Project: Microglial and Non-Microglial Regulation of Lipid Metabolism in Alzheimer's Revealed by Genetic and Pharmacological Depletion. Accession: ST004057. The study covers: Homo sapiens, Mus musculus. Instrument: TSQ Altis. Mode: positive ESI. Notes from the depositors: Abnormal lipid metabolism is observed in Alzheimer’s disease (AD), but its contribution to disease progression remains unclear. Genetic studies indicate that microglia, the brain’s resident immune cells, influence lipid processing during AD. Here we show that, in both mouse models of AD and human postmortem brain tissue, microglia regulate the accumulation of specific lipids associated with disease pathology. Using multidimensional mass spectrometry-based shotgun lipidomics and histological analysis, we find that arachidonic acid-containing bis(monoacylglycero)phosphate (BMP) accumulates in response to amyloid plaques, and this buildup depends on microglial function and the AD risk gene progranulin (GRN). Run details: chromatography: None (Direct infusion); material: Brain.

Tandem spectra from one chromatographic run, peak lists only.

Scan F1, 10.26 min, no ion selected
680.3823 -- 931
681.4363 -- 310
682.4544 -- 79
738.4457 -- 64
739.3586 -- 26
740.5123 -- 521
741.4888 -- 210
764.5524 -- 31
766.4977 -- 999
767.4880 -- 413
768.5203 -- 327
769.5847 -- 158
780.6860 -- 22
788.4720 -- 58
790.5181 -- 31
792.5329 -- 72
793.4186 -- 38
794.5429 -- 224
795.5904 -- 90
796.6434 -- 24
812.5106 -- 68
816.4028 -- 35
840.5215 -- 34

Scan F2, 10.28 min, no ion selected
680.3860 -- 828
681.4153 -- 243
682.4017 -- 56
738.5258 -- 96
739.4641 -- 21
740.5131 -- 477
741.4757 -- 187
742.5239 -- 38
764.5645 -- 41
766.5098 -- 999
767.6233 -- 374
768.5659 -- 186
769.5021 -- 56
788.5516 -- 54
792.5126 -- 79
793.3062 -- 22
794.5501 -- 176
795.5368 -- 134
796.5470 -- 33
812.4470 -- 30
813.5541 -- 25
816.5414 -- 50

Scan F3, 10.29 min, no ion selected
680.3842 -- 695
681.3769 -- 288
682.4390 -- 60
738.5123 -- 44
740.4299 -- 424
741.4955 -- 134
742.5021 -- 49
765.9033 -- 23
766.4917 -- 999
767.5105 -- 374
768.5953 -- 233
769.5025 -- 65
788.5907 -- 42
790.6754 -- 23
792.4880 -- 71
794.5381 -- 150
795.6164 -- 100
812.3537 -- 71
816.5786 -- 45
840.5154 -- 28

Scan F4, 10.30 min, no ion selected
680.3762 -- 999
681.3698 -- 421
682.3981 -- 72
738.4488 -- 46
739.4166 -- 30
740.5225 -- 354
741.4936 -- 165
742.4332 -- 30
764.4910 -- 32
766.5125 -- 837
767.5119 -- 356
768.5248 -- 169
769.4581 -- 30
788.4818 -- 42
790.5895 -- 22
792.5659 -- 33
793.5822 -- 26
794.5192 -- 251
795.5893 -- 99
812.4804 -- 42
813.5763 -- 26
816.5641 -- 42
840.4516 -- 33

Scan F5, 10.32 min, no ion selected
680.3909 -- 999
681.4232 -- 264
682.3029 -- 82
738.4705 -- 63
739.3624 -- 20
740.5445 -- 529
741.5091 -- 154
742.4756 -- 29
764.5822 -- 34
765.5745 -- 22
766.5034 -- 965
767.5789 -- 429
768.5403 -- 245
769.5754 -- 34
788.5347 -- 44
789.5847 -- 29
790.5992 -- 29
792.4971 -- 80
793.5610 -- 23
794.4995 -- 218
795.5648 -- 97
796.8103 -- 62
812.5164 -- 39
813.6782 -- 23
814.4787 -- 23
816.5042 -- 53
817.6240 -- 40
840.4536 -- 29

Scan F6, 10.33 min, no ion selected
680.3690 -- 982
681.4976 -- 334
682.3647 -- 83
738.5397 -- 37
740.4775 -- 489
741.4735 -- 158
742.5518 -- 48
764.5616 -- 42
765.5474 -- 23
766.5186 -- 999
767.6008 -- 430
768.5637 -- 216
769.5675 -- 51
788.3902 -- 50
789.4133 -- 22
792.5250 -- 68
793.5443 -- 36
794.5560 -- 237
795.5400 -- 48
808.4496 -- 21
812.4774 -- 55
814.5397 -- 34
816.5733 -- 52
840.4827 -- 55
845.3237 -- 21

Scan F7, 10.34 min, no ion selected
680.4210 -- 999
681.3994 -- 318
682.3817 -- 58
738.4722 -- 54
740.4804 -- 390
741.5793 -- 203
742.5735 -- 26
764.6125 -- 32
766.4950 -- 964
767.5345 -- 299
768.5495 -- 128
769.5602 -- 56
788.5186 -- 50
789.6087 -- 29
790.4719 -- 26
792.5012 -- 62
793.6034 -- 39
794.4946 -- 212
795.6091 -- 88
796.5809 -- 30
812.5031 -- 57
813.5411 -- 32
814.4869 -- 27
816.5268 -- 60
817.5256 -- 22
840.5917 -- 28

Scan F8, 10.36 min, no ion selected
680.3583 -- 951
681.3618 -- 269
682.3568 -- 68
738.4973 -- 40
740.4797 -- 421
741.5039 -- 200
764.4081 -- 61
766.5137 -- 999
767.5141 -- 482
768.4877 -- 223
769.4785 -- 33
770.5140 -- 24
788.4631 -- 71
790.5914 -- 28
792.5106 -- 91
793.4080 -- 51
794.5522 -- 244
795.5440 -- 110
796.3831 -- 30
812.5278 -- 82
813.5433 -- 32
816.5164 -- 34
841.5243 -- 23

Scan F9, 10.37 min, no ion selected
680.3698 -- 856
681.3540 -- 227
682.4038 -- 38
738.4761 -- 40
740.0302 -- 42
740.5734 -- 845
741.5109 -- 154
742.5067 -- 29
764.4654 -- 38
766.5072 -- 999
767.5392 -- 316
768.5151 -- 163
769.4973 -- 60
788.4732 -- 22
789.4805 -- 27
792.4726 -- 65
793.5905 -- 24
794.5675 -- 182
795.6119 -- 81
812.5129 -- 50
816.3792 -- 44
817.4448 -- 23
840.4061 -- 25

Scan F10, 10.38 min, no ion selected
680.3546 -- 975
681.3543 -- 361
682.3846 -- 53
738.4739 -- 61
739.5050 -- 22
740.5063 -- 502
741.4377 -- 128
742.4080 -- 38
764.5692 -- 35
766.4819 -- 999
767.5557 -- 472
768.5285 -- 231
769.3842 -- 56
788.4581 -- 25
792.5483 -- 70
793.5579 -- 43
794.5692 -- 158
795.5001 -- 92
796.4995 -- 25
812.5765 -- 59
813.5104 -- 38
816.5900 -- 31
840.2001 -- 21

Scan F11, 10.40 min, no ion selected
680.3620 -- 999
681.3650 -- 349
682.4110 -- 52
738.4796 -- 63
740.5079 -- 537
741.4683 -- 165
742.5894 -- 56
764.5201 -- 42
765.5174 -- 24
766.5084 -- 946
767.4946 -- 418
768.4713 -- 200
769.6320 -- 72
770.7539 -- 21
788.5662 -- 43
792.5810 -- 73
793.4534 -- 48
794.5112 -- 220
795.5552 -- 102
812.4775 -- 61
813.5714 -- 24
814.5000 -- 22
816.5238 -- 49
820.0580 -- 33

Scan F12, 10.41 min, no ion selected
680.4722 -- 686
681.3923 -- 254
682.3808 -- 86
738.4266 -- 45
739.2413 -- 25
740.4794 -- 421
741.5601 -- 156
742.4576 -- 23
743.4930 -- 24
764.4531 -- 22
766.4955 -- 999
767.5097 -- 300
768.5234 -- 166
769.6124 -- 74
788.5852 -- 43
790.4586 -- 23
792.5504 -- 61
793.4904 -- 48
794.5620 -- 181
795.5505 -- 72
812.5206 -- 38
816.4846 -- 71
840.4623 -- 41
